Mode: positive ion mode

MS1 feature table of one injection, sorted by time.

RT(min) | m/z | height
2.74 | 403.163 | 5.1e3
2.74 | 339.694 | 4.5e3
2.74 | 637.313 | 2.5e4
2.74 | 478.993 | 1.5e4
2.74 | 487.723 | 1.1e4
2.74 | 487.975 | 1.0e4
2.74 | 394.873 | 7.3e3
2.74 | 447.566 | 6.0e3
2.74 | 282.473 | 6.0e3
2.74 | 400.586 | 5.6e3
2.74 | 649.962 | 5.2e3
2.75 | 456.686 | 7.5e3
2.75 | 539.283 | 7.1e3
2.75 | 874.415 | 5.0e3
2.75 | 717.704 | 4.8e3
2.75 | 431.434 | 4.6e3
2.75 | 538.783 | 2.4e4
2.75 | 415.253 | 2.2e4
2.75 | 538.534 | 2.0e4
2.75 | 431.027 | 7.0e3
2.75 | 453.208 | 6.8e3
2.76 | 599.388 | 1.9e4
2.76 | 300.198 | 8.8e3
2.76 | 566.835 | 5.6e3
2.76 | 360.235 | 5.3e3
2.76 | 272.933 | 7.6e3
2.76 | 450.656 | 6.8e3
2.76 | 724.009 | 4.6e3
2.77 | 343.128 | 8.1e3
2.77 | 550.791 | 7.2e3
2.78 | 456.487 | 1.2e4
2.78 | 416.202 | 6.3e3
2.78 | 231.907 | 5.5e3
2.78 | 607.977 | 4.8e3
2.78 | 443.824 | 1.6e4
2.78 | 554.278 | 1.2e4
2.78 | 456.233 | 1.2e4
2.78 | 554.028 | 1.1e4
2.78 | 369.856 | 1.0e4
2.78 | 444.029 | 7.0e3
2.78 | 911.949 | 6.2e3
2.78 | 495.767 | 4.7e3
2.79 | 443.625 | 2.2e4
2.79 | 443.426 | 1.8e4
2.79 | 442.927 | 1.7e4
2.79 | 369.689 | 9.0e3
2.79 | 663.884 | 7.8e3
2.79 | 272.936 | 7.5e3
2.79 | 451.213 | 5.8e3
2.79 | 245.135 | 5.8e3
2.80 | 442.265 | 9.8e3
2.80 | 501.284 | 2.5e4
2.80 | 472.772 | 1.8e4
2.80 | 462.255 | 8.4e3
2.80 | 533.620 | 6.9e3
2.80 | 533.452 | 4.7e3
2.80 | 126.990 | 4.7e3
2.81 | 521.257 | 4.1e4
2.81 | 516.302 | 1.8e4
2.81 | 640.341 | 1.5e4
2.81 | 640.140 | 1.4e4
2.81 | 640.543 | 8.0e3
2.81 | 639.938 | 7.9e3
2.81 | 567.272 | 5.0e3
2.81 | 530.754 | 4.8e3
2.81 | 347.175 | 4.6e3
2.81 | 447.599 | 4.5e3
2.81 | 371.156 | 6.4e3
2.82 | 703.366 | 6.9e3
2.82 | 583.304 | 4.6e3
2.84 | 459.279 | 1.4e4
2.84 | 497.234 | 7.1e3
2.84 | 506.235 | 7.3e3
2.86 | 538.281 | 8.9e3
2.86 | 594.615 | 3.5e4
2.86 | 433.940 | 1.2e4
2.86 | 434.194 | 1.2e4
2.86 | 538.529 | 1.1e4
2.86 | 541.751 | 1.0e4
2.86 | 587.311 | 9.7e3
2.86 | 554.261 | 7.8e3
2.86 | 587.514 | 6.9e3
2.86 | 455.951 | 6.8e3
2.86 | 587.112 | 5.0e3
2.86 | 587.713 | 4.8e3
2.86 | 717.373 | 4.7e3
2.87 | 526.309 | 2.1e4
2.87 | 566.609 | 1.3e4
2.87 | 578.252 | 8.0e3
2.87 | 847.899 | 7.4e3
2.87 | 455.702 | 6.3e3
2.87 | 491.503 | 5.9e3
2.87 | 594.366 | 5.2e3
2.87 | 523.933 | 1.2e4
2.87 | 554.603 | 5.4e3
2.87 | 501.606 | 5.4e3
2.88 | 560.327 | 4.0e4
2.88 | 393.200 | 2.5e4
2.88 | 393.452 | 2.3e4
2.88 | 520.803 | 1.3e4
2.89 | 255.945 | 1.4e4
2.89 | 543.302 | 9.5e3
2.89 | 516.308 | 8.4e3
2.89 | 231.904 | 5.3e3
2.89 | 452.277 | 5.0e3
2.89 | 524.603 | 4.9e3
2.89 | 577.554 | 5.6e3
2.90 | 681.380 | 8.7e3
2.90 | 462.745 | 5.1e3
2.91 | 503.305 | 1.1e4
2.91 | 272.933 | 7.8e3
2.91 | 541.259 | 6.1e3
2.93 | 640.535 | 2.8e4
2.93 | 533.616 | 2.7e4
2.93 | 799.916 | 2.0e4
2.93 | 800.161 | 1.9e4
2.93 | 533.449 | 1.6e4
2.93 | 640.736 | 1.3e4
2.93 | 799.663 | 1.0e4
2.93 | 647.722 | 8.0e3
2.93 | 647.930 | 7.5e3
2.93 | 534.119 | 7.3e3
2.93 | 539.938 | 5.6e3
2.93 | 456.210 | 5.0e3
2.93 | 437.237 | 5.0e3
2.93 | 640.137 | 4.3e4
2.93 | 640.336 | 4.0e4
2.93 | 533.781 | 2.9e4
2.93 | 639.933 | 2.3e4
2.93 | 643.350 | 1.2e4
2.93 | 638.395 | 1.2e4
2.93 | 653.330 | 5.6e3
2.93 | 540.108 | 4.6e3
2.94 | 564.315 | 8.6e3
2.94 | 506.759 | 7.2e3
2.95 | 625.278 | 5.5e3
2.95 | 434.220 | 4.6e3
2.95 | 332.220 | 4.2e4
2.95 | 599.836 | 1.1e4
2.95 | 587.329 | 7.3e3
2.95 | 655.084 | 4.5e3
2.96 | 602.830 | 6.2e3
2.96 | 433.965 | 4.5e3
2.97 | 244.168 | 6.6e3
2.97 | 544.267 | 6.1e3
2.97 | 544.518 | 6.1e3
2.97 | 547.330 | 9.3e3
2.97 | 585.287 | 6.1e3
2.98 | 231.907 | 6.0e3
2.98 | 687.377 | 1.5e4
2.98 | 469.216 | 6.8e3
2.99 | 611.968 | 3.4e4
2.99 | 666.351 | 2.8e4
2.99 | 666.550 | 2.4e4
2.99 | 682.420 | 1.8e4
2.99 | 459.982 | 1.7e4
2.99 | 555.457 | 1.3e4
2.99 | 555.626 | 1.1e4
2.99 | 468.969 | 1.0e4
2.99 | 666.945 | 8.5e3
2.99 | 318.190 | 8.4e3
2.99 | 555.289 | 6.3e3
2.99 | 624.616 | 6.3e3
2.99 | 832.684 | 6.0e3
2.99 | 917.445 | 5.9e3
2.99 | 405.526 | 5.4e3
2.99 | 692.408 | 5.1e3
3.00 | 614.347 | 1.6e4
3.00 | 666.750 | 1.6e4
3.00 | 666.150 | 1.3e4
3.00 | 468.721 | 9.0e3
3.00 | 697.362 | 5.9e3
3.00 | 437.252 | 5.8e3
3.00 | 257.979 | 4.7e3
3.00 | 615.361 | 4.6e3
3.00 | 265.223 | 6.2e3
3.01 | 279.092 | 7.8e3
3.01 | 616.662 | 5.5e3
3.01 | 199.187 | 4.7e3
3.01 | 631.350 | 7.0e3
3.01 | 496.279 | 4.9e3
3.02 | 198.940 | 1.9e4
3.02 | 188.919 | 1.5e4
3.02 | 318.878 | 1.3e4
3.02 | 273.955 | 1.1e4
3.02 | 231.908 | 9.3e3
3.02 | 280.095 | 5.8e3
3.02 | 501.601 | 7.9e3
3.03 | 783.852 | 3.4e4
3.03 | 535.555 | 1.6e4
3.03 | 652.027 | 1.5e4
3.03 | 522.906 | 5.0e3
3.03 | 591.354 | 6.5e3
3.03 | 629.311 | 6.0e3
3.04 | 726.447 | 2.2e4
3.04 | 731.402 | 1.9e4
3.04 | 257.975 | 4.6e3
3.05 | 736.437 | 5.3e3
3.05 | 418.729 | 1.0e4
3.05 | 527.767 | 4.5e3
3.06 | 520.269 | 3.1e4
3.06 | 779.899 | 8.2e3
3.06 | 646.840 | 7.0e3
3.06 | 772.917 | 6.4e3
3.06 | 532.912 | 5.9e3
3.06 | 533.255 | 5.5e3
3.06 | 399.939 | 5.0e3
3.06 | 349.184 | 8.0e3
3.06 | 540.043 | 7.5e3
3.06 | 338.195 | 6.7e3
3.06 | 357.165 | 5.7e3
3.06 | 273.951 | 4.9e3
3.06 | 713.335 | 4.6e3
3.07 | 502.775 | 9.8e3
3.07 | 346.706 | 6.0e3
3.07 | 408.211 | 4.5e3
3.08 | 481.234 | 1.5e4
3.08 | 505.766 | 4.9e3
3.08 | 810.764 | 4.7e3
3.09 | 770.472 | 2.3e4
3.09 | 775.428 | 1.9e4
3.09 | 556.989 | 1.8e4
3.09 | 377.228 | 6.3e3
3.09 | 491.589 | 5.8e3
3.09 | 388.220 | 5.2e3
3.09 | 427.483 | 4.7e3
3.09 | 427.730 | 4.5e3
3.09 | 657.365 | 3.1e4
3.09 | 318.197 | 8.2e3
3.09 | 385.740 | 5.7e3
3.09 | 337.170 | 5.4e3
3.09 | 326.708 | 5.3e3
3.09 | 236.999 | 5.3e3
3.10 | 255.942 | 1.3e4
3.10 | 539.298 | 1.5e4
3.10 | 476.218 | 4.6e3
3.10 | 491.749 | 4.6e3
3.11 | 497.213 | 2.1e4
3.11 | 509.859 | 6.0e3
3.11 | 484.563 | 5.3e3
3.11 | 745.816 | 5.0e3
3.12 | 741.392 | 4.2e4
3.12 | 552.307 | 1.9e4
3.12 | 243.206 | 1.5e4
3.12 | 451.219 | 1.4e4
3.12 | 368.719 | 1.2e4
3.12 | 371.197 | 9.0e3
3.12 | 360.204 | 8.3e3
3.12 | 379.182 | 7.5e3
3.12 | 741.387 | 3.8e4
3.12 | 326.826 | 1.5e4
3.12 | 422.551 | 1.1e4
3.12 | 940.513 | 7.4e3
3.12 | 633.321 | 6.8e3
3.13 | 814.499 | 1.9e4
3.13 | 819.451 | 1.5e4
3.13 | 489.733 | 1.1e4
3.13 | 410.231 | 7.1e3
3.13 | 655.889 | 6.1e3
3.13 | 513.816 | 6.0e3
3.13 | 418.216 | 5.8e3
3.13 | 756.073 | 5.6e3
3.13 | 521.285 | 1.0e4
3.13 | 407.753 | 9.3e3
3.13 | 418.741 | 6.6e3
3.13 | 416.266 | 5.9e3
3.13 | 533.231 | 5.2e3
3.14 | 361.710 | 1.3e4
3.14 | 348.721 | 1.0e4
3.14 | 692.409 | 4.5e3
3.14 | 696.437 | 3.6e4
3.14 | 701.386 | 1.8e4
3.14 | 273.166 | 1.2e4
3.14 | 351.201 | 7.3e3
3.14 | 340.208 | 7.1e3
3.14 | 359.182 | 5.8e3
3.14 | 231.904 | 5.8e3
3.14 | 856.797 | 5.3e3
3.14 | 273.955 | 5.3e3
3.15 | 720.448 | 7.8e3
3.15 | 229.139 | 1.8e4
3.15 | 432.744 | 1.5e4
3.15 | 748.447 | 7.6e3
3.15 | 217.104 | 7.4e3
3.16 | 239.088 | 2.4e4
3.16 | 393.208 | 7.4e3
3.16 | 843.977 | 5.6e3
3.16 | 780.456 | 3.7e4
3.16 | 785.412 | 2.7e4
3.16 | 390.732 | 1.4e4
3.16 | 401.195 | 7.2e3
3.16 | 401.721 | 6.9e3
3.16 | 394.197 | 6.6e3
3.16 | 843.787 | 6.6e3
3.17 | 858.527 | 1.5e4
3.17 | 863.479 | 1.3e4
3.17 | 358.712 | 1.2e4
3.17 | 393.213 | 9.0e3
3.17 | 399.245 | 8.9e3
3.17 | 429.767 | 1.2e4
3.17 | 438.282 | 1.0e4
3.17 | 432.243 | 8.4e3
3.17 | 440.756 | 7.9e3
3.17 | 440.228 | 5.5e3
3.18 | 464.283 | 9.0e3
3.18 | 305.184 | 4.8e3
3.18 | 241.105 | 4.6e3
3.19 | 370.735 | 1.0e4
3.19 | 521.803 | 7.4e3
3.19 | 518.315 | 6.5e3
3.19 | 551.544 | 4.5e3
3.19 | 551.796 | 4.5e3
3.19 | 740.459 | 2.1e4
3.19 | 745.413 | 1.1e4
3.19 | 520.793 | 7.8e3
3.19 | 373.214 | 5.6e3
3.19 | 362.223 | 5.4e3
3.19 | 685.325 | 5.3e3
3.19 | 381.196 | 5.1e3
3.19 | 379.248 | 5.0e3
3.20 | 484.482 | 8.1e3
3.20 | 484.681 | 6.7e3
3.20 | 484.284 | 6.4e3
3.20 | 509.802 | 5.4e3
3.20 | 720.843 | 2.4e4
3.20 | 493.547 | 7.9e3
3.20 | 293.047 | 4.6e3
3.21 | 274.022 | 1.1e4
3.21 | 423.204 | 5.9e3
3.21 | 562.342 | 5.7e3
3.21 | 291.048 | 4.6e3
3.21 | 824.483 | 2.2e4
3.21 | 829.440 | 1.6e4
3.21 | 460.294 | 1.4e4
3.21 | 430.242 | 1.3e4
3.21 | 421.258 | 1.3e4
3.21 | 412.745 | 1.3e4
3.21 | 255.945 | 1.3e4
3.21 | 451.780 | 1.2e4
3.21 | 462.770 | 1.1e4
3.21 | 902.549 | 1.0e4
3.21 | 286.729 | 9.5e3
3.21 | 423.736 | 9.4e3
3.21 | 907.503 | 9.1e3
3.21 | 454.258 | 6.7e3
3.21 | 503.790 | 6.4e3
3.21 | 443.265 | 6.3e3
3.21 | 598.833 | 5.4e3
3.21 | 404.237 | 5.3e3
3.21 | 426.213 | 4.6e3
3.22 | 503.535 | 5.4e3
3.22 | 542.807 | 1.4e4
3.22 | 531.815 | 9.3e3
3.22 | 545.286 | 8.0e3
3.22 | 542.277 | 4.9e3
3.23 | 540.332 | 1.3e4
3.23 | 272.936 | 7.5e3
3.23 | 401.264 | 6.9e3
3.23 | 720.452 | 6.3e3
3.23 | 741.363 | 5.9e3
3.23 | 231.907 | 5.8e3
3.23 | 507.221 | 5.1e3
3.23 | 403.740 | 4.8e3
3.23 | 255.942 | 1.3e4
3.23 | 392.747 | 8.6e3
3.23 | 560.969 | 8.1e3
3.23 | 789.437 | 7.0e3
3.23 | 778.418 | 5.0e3
3.24 | 734.468 | 1.9e4
3.24 | 744.414 | 1.8e4
3.24 | 784.491 | 1.1e4
3.24 | 764.442 | 9.0e3
3.24 | 620.655 | 5.4e3
3.24 | 432.208 | 4.7e3
3.24 | 756.451 | 9.7e3
3.24 | 576.369 | 7.7e3
3.24 | 534.293 | 6.2e3
3.25 | 605.856 | 1.5e4
3.25 | 482.305 | 1.4e4
3.25 | 484.785 | 1.1e4
3.25 | 473.791 | 8.8e3
3.25 | 946.574 | 6.5e3
3.25 | 951.534 | 6.2e3
3.25 | 465.278 | 4.6e3
3.25 | 559.329 | 4.6e3
3.25 | 533.793 | 4.5e3
3.25 | 564.821 | 2.2e4
3.25 | 443.273 | 1.3e4
3.25 | 868.509 | 1.2e4
3.25 | 553.829 | 1.2e4
3.25 | 873.468 | 1.0e4
3.25 | 434.759 | 1.0e4
3.25 | 565.321 | 1.0e4
3.25 | 445.749 | 9.2e3
3.25 | 545.316 | 8.7e3
3.25 | 556.306 | 6.4e3
3.25 | 645.348 | 5.1e3
3.25 | 484.256 | 4.9e3
3.25 | 645.842 | 4.7e3
3.25 | 517.799 | 4.6e3
